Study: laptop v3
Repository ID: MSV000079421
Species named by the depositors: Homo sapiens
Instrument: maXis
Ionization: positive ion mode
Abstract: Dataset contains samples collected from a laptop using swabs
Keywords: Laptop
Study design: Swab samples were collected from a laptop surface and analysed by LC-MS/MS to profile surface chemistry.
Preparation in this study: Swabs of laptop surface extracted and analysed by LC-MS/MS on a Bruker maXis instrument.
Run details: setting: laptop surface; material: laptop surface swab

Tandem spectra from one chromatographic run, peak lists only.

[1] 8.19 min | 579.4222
"Peak m/z","intensity"
"579.4235","1000"
"577.4053","333"
"576.4367","254"
"307.1838","244"
"211.0895","227"
"373.2494","140"
"184.8953","138"
"271.2863","138"
"494.0226","138"
"577.4493","138"

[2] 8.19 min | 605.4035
"Peak m/z","intensity"
"605.4040","1000"
"603.4189","749"
"493.2748","398"
"207.0696","368"
"151.0749","326"
"161.0604","281"
"189.0544","226"
"197.0852","209"
"347.2305","206"
"494.3134","199"

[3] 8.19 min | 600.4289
"Peak m/z","intensity"
"317.1730","1000"
"600.4337","247"
"173.1531","190"
"318.1750","165"
"345.2036","132"
"598.4449","126"
"597.4179","106"
"347.2156","105"
"598.4155","96"
"445.3169","91"

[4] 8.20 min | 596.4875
"Peak m/z","intensity"
"317.1727","1000"
"318.1727","333"
"593.4622","200"
"594.4182","141"
"573.3918","135"
"215.1964","133"
"299.1743","127"
"111.0798","124"
"592.9149","120"
"544.9055","114"

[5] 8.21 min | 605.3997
"Peak m/z","intensity"
"605.4014","1000"
"225.0761","765"
"207.0661","715"
"603.4276","630"
"433.2576","441"
"545.3835","419"
"151.0713","364"
"161.0594","362"
"493.2809","324"
"117.0658","317"

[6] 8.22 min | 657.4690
"Peak m/z","intensity"
"657.4678","1000"
"401.2295","716"
"655.4392","167"
"211.0896","139"
"402.2356","137"
"261.1469","123"
"399.2128","108"
"233.0709","101"
"317.1720","92"
"641.4038","91"

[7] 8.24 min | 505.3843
"Peak m/z","intensity"
"505.3829","1000"
"190.0431","124"
"167.1052","112"
"361.3102","109"
"393.2632","107"
"461.3413","107"
"105.0648","104"
"426.8410","104"
"192.9957","102"
"184.8923","95"

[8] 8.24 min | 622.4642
"Peak m/z","intensity"
"622.4645","1000"
"619.4485","521"
"620.4569","505"
"335.1813","461"
"158.9644","244"
"619.5122","208"
"242.9621","187"
"605.4518","182"
"370.2660","151"
"244.9486","149"

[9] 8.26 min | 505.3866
"Peak m/z","intensity"
"505.3820","1000"
"326.9972","176"
"117.0702","148"
"58.9681","142"
"436.3339","140"
"158.0900","135"
"146.9529","132"
"192.2150","130"
"503.3111","120"
"304.2095","115"

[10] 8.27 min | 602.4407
"Peak m/z","intensity"
"317.1717","1000"
"345.2012","339"
"318.1747","229"
"537.4000","177"
"599.4265","159"
"319.1821","137"
"602.4390","133"
"600.4285","128"
"347.2180","120"
"321.1712","74"

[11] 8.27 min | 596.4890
"Peak m/z","intensity"
"317.1718","1000"
"318.1719","151"
"343.1881","84"
"195.1055","71"
"316.1224","50"
"157.0865","45"
"594.4517","44"
"273.8072","43"
"139.1225","43"
"168.9327","40"

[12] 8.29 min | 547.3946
"Peak m/z","intensity"
"547.3946","1000"
"545.3971","211"
"261.1483","200"
"147.1217","132"
"211.0972","114"
"303.1978","109"
"312.1929","109"
"337.2704","107"
"291.1964","105"
"233.1237","102"

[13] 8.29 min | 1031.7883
"Peak m/z","intensity"
"517.3830","1000"
"233.1156","627"
"518.3829","538"
"537.3956","347"
"538.3964","306"
"535.3880","254"
"519.3987","208"
"235.1268","206"
"520.4061","153"
"1029.7284","153"

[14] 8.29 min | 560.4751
"Peak m/z","intensity"
"305.1717","1000"
"277.1398","462"
"363.1793","417"
"306.1722","408"
"275.1632","247"
"301.1826","242"
"191.1029","238"
"491.3696","229"
"189.1699","220"
"249.1180","215"

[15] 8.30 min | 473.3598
"Peak m/z","intensity"
"473.3609","1000"
"471.3260","146"
"91.0505","120"
"133.1074","118"
"165.0655","116"
"413.8491","107"
"321.1232","103"
"333.7700","101"
"471.3636","101"
"455.3774","92"

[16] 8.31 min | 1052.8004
"Peak m/z","intensity"
"537.3934","1000"
"538.3952","358"
"539.3947","119"
"540.4052","70"
"265.9620","66"
"535.3690","46"
"1049.7233","39"
"543.3984","36"
"535.4065","35"
"534.3810","35"

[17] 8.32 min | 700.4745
"Peak m/z","intensity"
"262.2533","1000"
"700.4727","814"
"419.2401","643"
"417.2283","541"
"640.4550","330"
"361.2330","288"
"263.2560","271"
"698.4954","260"
"697.4720","233"
"256.2535","228"

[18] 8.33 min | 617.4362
"Peak m/z","intensity"
"617.4359","1000"
"333.1657","480"
"615.4313","100"
"334.1686","95"
"240.9604","83"
"331.1580","59"
"527.4083","52"
"362.1992","46"
"502.3039","44"
"528.3887","44"

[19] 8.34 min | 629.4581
"Peak m/z","intensity"
"345.2026","1000"
"346.2102","538"
"173.1530","521"
"627.4551","436"
"625.9220","398"
"214.1599","394"
"231.1933","386"
"371.2429","352"
"563.4149","301"
"564.4383","297"

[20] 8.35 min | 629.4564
"Peak m/z","intensity"
"627.4459","1000"
"272.1946","682"
"563.4283","615"
"174.1491","600"
"347.2232","556"
"561.4098","511"
"349.1986","504"
"185.1377","496"
"243.1756","482"
"301.2520","467"

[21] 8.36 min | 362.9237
"Peak m/z","intensity"
"158.9650","1000"
"226.9489","779"
"197.1257","427"
"251.1624","386"
"295.7964","379"
"361.1397","359"
"230.1216","352"
"259.0735","331"
"297.2481","324"
"243.1023","310"

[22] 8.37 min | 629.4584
"Peak m/z","intensity"
"173.1532","1000"
"214.1588","959"
"371.2372","782"
"625.9184","776"
"626.4246","723"
"347.2183","576"
"117.0889","494"
"231.1945","488"
"564.4315","453"
"627.4451","441"

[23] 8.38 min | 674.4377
"Peak m/z","intensity"
"640.9455","1000"
"640.4444","796"
"641.4523","391"
"417.2181","227"
"265.9633","207"
"671.4642","201"
"641.9428","143"
"672.4874","120"
"418.2246","105"
"361.2365","89"

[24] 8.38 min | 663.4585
"Peak m/z","intensity"
"663.4615","1000"
"233.0758","886"
"661.4669","585"
"377.2312","205"
"660.4586","177"
"405.2709","152"
"379.2558","150"
"95.0885","146"
"380.2176","144"
"505.3841","144"

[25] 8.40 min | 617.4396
"Peak m/z","intensity"
"617.4387","1000"
"333.1708","68"
"615.4290","63"
"334.1614","53"
"331.1495","52"
"363.2170","45"
"361.1995","42"
"359.1828","41"
"155.0769","39"
"546.4039","39"

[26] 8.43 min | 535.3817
"Peak m/z","intensity"
"532.3738","1000"
"129.9882","774"
"444.3127","760"
"335.8668","718"
"469.3494","690"
"223.1327","648"
"234.1086","634"
"284.2904","634"
"408.7919","634"
"265.9587","619"

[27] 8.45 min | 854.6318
"Peak m/z","intensity"
"854.6304","1000"
"601.3235","190"
"851.5909","165"
"158.9636","157"
"718.9961","153"
"529.3116","146"
"613.4155","146"
"787.5949","144"
"311.9265","132"
"717.4933","125"

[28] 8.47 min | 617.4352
"Peak m/z","intensity"
"617.4382","1000"
"333.1640","94"
"615.4399","74"
"335.1761","72"
"317.1641","43"
"359.2085","40"
"277.1662","38"
"315.1643","37"
"305.1512","36"
"345.2365","36"

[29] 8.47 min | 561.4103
"Peak m/z","intensity"
"561.4084","1000"
"275.1242","81"
"559.3953","78"
"559.3868","74"
"123.0744","65"
"559.5137","60"
"277.1278","59"
"367.2718","59"
"281.1695","58"
"109.1036","55"

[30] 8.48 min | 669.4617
"Peak m/z","intensity"
"669.4656","1000"
"417.2282","245"
"265.9615","143"
"667.4495","137"
"255.1167","111"
"226.9507","109"
"387.2119","98"
"665.4689","91"
"129.9883","85"
"415.2097","82"
